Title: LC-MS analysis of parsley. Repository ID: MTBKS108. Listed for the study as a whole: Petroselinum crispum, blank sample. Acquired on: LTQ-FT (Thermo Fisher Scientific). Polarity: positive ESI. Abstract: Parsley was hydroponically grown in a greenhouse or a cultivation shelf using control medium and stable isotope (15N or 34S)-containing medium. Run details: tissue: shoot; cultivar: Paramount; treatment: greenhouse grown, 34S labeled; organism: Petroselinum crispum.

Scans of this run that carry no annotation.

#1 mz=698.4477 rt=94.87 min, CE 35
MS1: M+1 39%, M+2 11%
| m/z | rel. int. |
|---|---|
| 503.229 | 100 |
| 647.235 | 84 |
| 501.800 | 36 |
| 665.163 | 32 |
| 307.350 | 23 |
| 469.250 | 22 |
| 682.336 | 21 |
| 487.283 | 16 |
| 615.576 | 15 |
| 588.183 | 14 |

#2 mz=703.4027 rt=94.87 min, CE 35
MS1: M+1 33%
| m/z | rel. int. |
|---|---|
| 491.284 | 100 |
| 453.310 | 27 |
| 541.461 | 1 |

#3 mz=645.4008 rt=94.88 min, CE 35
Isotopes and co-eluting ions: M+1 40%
| m/z | rel. int. |
|---|---|
| 628.533 | 100 |
| 610.462 | 88 |
| 627.899 | 62 |
| 341.223 | 31 |
| 416.344 | 30 |
| 433.194 | 30 |
| 342.246 | 28 |
| 434.238 | 26 |
| 269.213 | 26 |
| 415.280 | 22 |

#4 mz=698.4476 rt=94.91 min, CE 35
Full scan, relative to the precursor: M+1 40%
| m/z | rel. int. |
|---|---|
| 501.371 | 100 |
| 645.345 | 47 |
| 663.333 | 11 |
| 483.471 | 6 |
| 409.406 | 3 |
| 307.364 | 3 |
| 599.418 | 3 |
| 627.326 | 2 |
| 519.436 | 2 |
| 600.454 | 2 |

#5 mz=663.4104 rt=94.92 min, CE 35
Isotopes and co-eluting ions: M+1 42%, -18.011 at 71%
| m/z | rel. int. |
|---|---|
| 646.390 | 100 |
| 502.536 | 42 |
| 610.322 | 29 |
| 628.418 | 26 |
| 645.381 | 20 |
| 413.003 | 16 |
| 267.176 | 14 |
| 608.426 | 11 |
| 310.329 | 9 |
| 520.418 | 9 |

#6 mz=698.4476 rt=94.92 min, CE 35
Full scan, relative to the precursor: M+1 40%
| m/z | rel. int. |
|---|---|
| 647.512 | 100 |
| 682.678 | 99 |
| 307.262 | 69 |
| 503.477 | 64 |
| 639.711 | 62 |
| 489.703 | 61 |
| 665.802 | 52 |
| 528.726 | 48 |
| 510.035 | 47 |
| 396.729 | 45 |

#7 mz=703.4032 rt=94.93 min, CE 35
| m/z | rel. int. |
|---|---|
| 491.233 | 100 |
| 453.362 | 26 |
| 541.468 | 1 |

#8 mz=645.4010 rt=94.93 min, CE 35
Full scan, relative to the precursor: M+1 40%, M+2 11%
| m/z | rel. int. |
|---|---|
| 628.499 | 100 |
| 610.394 | 57 |
| 433.282 | 35 |
| 434.378 | 25 |
| 627.327 | 25 |
| 269.237 | 23 |
| 609.314 | 22 |
| 359.282 | 20 |
| 396.286 | 20 |
| 341.215 | 19 |

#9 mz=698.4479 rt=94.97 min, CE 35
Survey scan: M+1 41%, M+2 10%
| m/z | rel. int. |
|---|---|
| 501.363 | 100 |
| 645.306 | 41 |
| 663.339 | 10 |
| 483.483 | 7 |
| 409.287 | 3 |
| 307.236 | 3 |
| 627.533 | 3 |
| 599.503 | 2 |
| 519.479 | 2 |
| 413.313 | 2 |

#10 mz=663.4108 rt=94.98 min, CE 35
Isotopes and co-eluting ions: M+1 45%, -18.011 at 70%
| m/z | rel. int. |
|---|---|
| 646.426 | 100 |
| 502.410 | 45 |
| 628.467 | 36 |
| 608.380 | 17 |
| 501.349 | 15 |
| 645.306 | 14 |
| 610.498 | 13 |
| 627.654 | 12 |
| 267.207 | 10 |
| 520.469 | 10 |

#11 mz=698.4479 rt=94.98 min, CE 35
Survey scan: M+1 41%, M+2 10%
| m/z | rel. int. |
|---|---|
| 503.405 | 100 |
| 647.525 | 99 |
| 469.278 | 43 |
| 428.470 | 21 |
| 413.459 | 19 |
| 484.509 | 17 |
| 293.058 | 16 |
| 501.269 | 16 |
| 325.041 | 14 |
| 646.641 | 14 |

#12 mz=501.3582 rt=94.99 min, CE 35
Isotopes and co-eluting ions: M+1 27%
| m/z | rel. int. |
|---|---|
| 409.359 | 100 |
| 483.487 | 87 |
| 391.434 | 34 |
| 195.194 | 34 |
| 427.376 | 27 |
| 158.985 | 13 |
| 445.471 | 13 |
| 465.475 | 13 |
| 253.209 | 11 |
| 173.085 | 10 |

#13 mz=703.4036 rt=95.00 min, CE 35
| m/z | rel. int. |
|---|---|
| 491.304 | 100 |
| 453.257 | 22 |

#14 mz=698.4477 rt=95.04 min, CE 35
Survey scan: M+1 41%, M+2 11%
| m/z | rel. int. |
|---|---|
| 501.393 | 100 |
| 645.348 | 47 |
| 663.300 | 13 |
| 483.383 | 8 |
| 307.119 | 4 |
| 627.400 | 4 |
| 409.504 | 2 |
| 609.486 | 2 |
| 519.552 | 2 |
| 599.593 | 2 |

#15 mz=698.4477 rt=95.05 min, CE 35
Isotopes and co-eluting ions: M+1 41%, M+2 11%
| m/z | rel. int. |
|---|---|
| 645.356 | 100 |
| 501.449 | 90 |
| 502.437 | 64 |
| 646.321 | 34 |
| 663.186 | 27 |
| 600.623 | 20 |
| 664.148 | 17 |
| 627.054 | 6 |
| 681.561 | 6 |
| 307.079 | 4 |

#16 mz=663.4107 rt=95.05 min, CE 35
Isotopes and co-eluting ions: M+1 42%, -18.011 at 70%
| m/z | rel. int. |
|---|---|
| 645.444 | 100 |
| 501.389 | 66 |
| 627.537 | 25 |
| 609.436 | 20 |
| 519.417 | 20 |
| 267.163 | 19 |
| 269.254 | 11 |
| 607.351 | 10 |
| 644.785 | 10 |
| 413.343 | 10 |

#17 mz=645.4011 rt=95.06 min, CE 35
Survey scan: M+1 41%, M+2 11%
| m/z | rel. int. |
|---|---|
| 627.492 | 100 |
| 609.404 | 60 |
| 433.337 | 47 |
| 341.348 | 39 |
| 415.277 | 32 |
| 269.116 | 26 |
| 395.229 | 23 |
| 359.350 | 20 |
| 323.364 | 16 |
| 591.487 | 14 |

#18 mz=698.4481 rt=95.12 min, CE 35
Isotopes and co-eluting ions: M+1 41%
| m/z | rel. int. |
|---|---|
| 645.350 | 100 |
| 501.394 | 78 |
| 663.428 | 19 |
| 502.493 | 15 |
| 646.397 | 14 |
| 662.787 | 14 |
| 483.445 | 6 |
| 627.448 | 3 |
| 307.279 | 3 |
| 413.312 | 3 |

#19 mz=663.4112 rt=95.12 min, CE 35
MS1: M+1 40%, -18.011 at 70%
| m/z | rel. int. |
|---|---|
| 645.441 | 100 |
| 501.450 | 56 |
| 627.443 | 33 |
| 519.454 | 18 |
| 267.272 | 17 |
| 609.470 | 12 |
| 307.272 | 11 |
| 269.293 | 9 |
| 413.370 | 8 |
| 415.256 | 8 |

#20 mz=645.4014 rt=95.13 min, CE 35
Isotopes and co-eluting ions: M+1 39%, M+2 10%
| m/z | rel. int. |
|---|---|
| 627.378 | 100 |
| 609.413 | 63 |
| 433.309 | 46 |
| 269.249 | 31 |
| 341.305 | 29 |
| 415.276 | 24 |
| 359.271 | 24 |
| 395.306 | 21 |
| 323.287 | 20 |
| 501.430 | 18 |

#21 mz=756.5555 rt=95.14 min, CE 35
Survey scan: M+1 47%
| m/z | rel. int. |
|---|---|
| 500.337 | 100 |
| 496.395 | 56 |
| 478.384 | 43 |
| 497.326 | 17 |
| 501.566 | 15 |
| 573.608 | 14 |
| 471.484 | 13 |
| 668.280 | 12 |
| 328.143 | 12 |
| 484.254 | 7 |

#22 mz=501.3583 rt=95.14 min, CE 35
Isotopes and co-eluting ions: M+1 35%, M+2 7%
| m/z | rel. int. |
|---|---|
| 409.368 | 100 |
| 483.392 | 79 |
| 391.432 | 35 |
| 195.127 | 29 |
| 427.453 | 25 |
| 445.414 | 16 |
| 159.103 | 14 |
| 149.119 | 12 |
| 465.388 | 12 |
| 215.188 | 11 |

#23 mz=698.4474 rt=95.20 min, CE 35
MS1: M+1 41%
| m/z | rel. int. |
|---|---|
| 645.301 | 100 |
| 501.376 | 78 |
| 663.196 | 36 |
| 502.318 | 15 |
| 646.438 | 7 |
| 483.465 | 6 |
| 600.577 | 4 |
| 307.179 | 3 |
| 627.609 | 3 |
| 609.435 | 3 |

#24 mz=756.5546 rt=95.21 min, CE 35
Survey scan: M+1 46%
| m/z | rel. int. |
|---|---|
| 500.326 | 100 |
| 496.377 | 87 |
| 478.501 | 31 |
| 559.453 | 11 |
| 720.241 | 11 |
| 633.132 | 8 |
| 500.931 | 7 |
| 694.336 | 7 |
| 502.591 | 6 |
| 684.147 | 6 |

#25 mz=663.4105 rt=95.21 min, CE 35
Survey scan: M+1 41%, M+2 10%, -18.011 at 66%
| m/z | rel. int. |
|---|---|
| 645.335 | 100 |
| 501.421 | 60 |
| 627.398 | 38 |
| 519.445 | 17 |
| 609.512 | 15 |
| 267.196 | 12 |
| 607.288 | 12 |
| 269.212 | 11 |
| 309.221 | 10 |
| 433.327 | 10 |

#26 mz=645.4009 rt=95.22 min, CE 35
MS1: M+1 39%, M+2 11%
| m/z | rel. int. |
|---|---|
| 627.371 | 100 |
| 609.398 | 56 |
| 433.213 | 51 |
| 341.256 | 36 |
| 415.330 | 29 |
| 269.196 | 25 |
| 359.313 | 23 |
| 395.274 | 21 |
| 323.186 | 19 |
| 501.383 | 14 |

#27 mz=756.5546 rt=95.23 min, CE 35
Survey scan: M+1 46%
| m/z | rel. int. |
|---|---|
| 500.301 | 100 |
| 496.424 | 78 |
| 478.565 | 69 |
| 497.426 | 23 |
| 697.626 | 16 |
| 573.653 | 16 |
| 501.500 | 15 |
| 287.183 | 12 |
| 441.534 | 12 |
| 599.429 | 11 |

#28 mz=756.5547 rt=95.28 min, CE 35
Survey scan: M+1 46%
| m/z | rel. int. |
|---|---|
| 478.333 | 100 |
| 709.414 | 90 |
| 496.507 | 84 |
| 500.294 | 68 |
| 738.444 | 41 |
| 615.379 | 41 |
| 713.911 | 30 |
| 721.447 | 25 |
| 252.059 | 23 |
| 381.438 | 22 |

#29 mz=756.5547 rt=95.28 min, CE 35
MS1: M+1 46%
| m/z | rel. int. |
|---|---|
| 500.351 | 100 |
| 496.323 | 69 |
| 478.405 | 20 |
| 573.420 | 18 |
| 518.292 | 15 |
| 497.734 | 12 |
| 738.965 | 10 |
| 692.494 | 10 |
| 510.953 | 8 |
| 501.491 | 8 |

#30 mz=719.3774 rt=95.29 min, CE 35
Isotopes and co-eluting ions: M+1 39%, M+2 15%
| m/z | rel. int. |
|---|---|
| 507.370 | 100 |
| 577.535 | 33 |
| 469.100 | 28 |
| 701.169 | 20 |
| 578.573 | 14 |
| 584.405 | 9 |
| 709.501 | 7 |
| 700.233 | 7 |
| 417.409 | 4 |
| 282.976 | 4 |
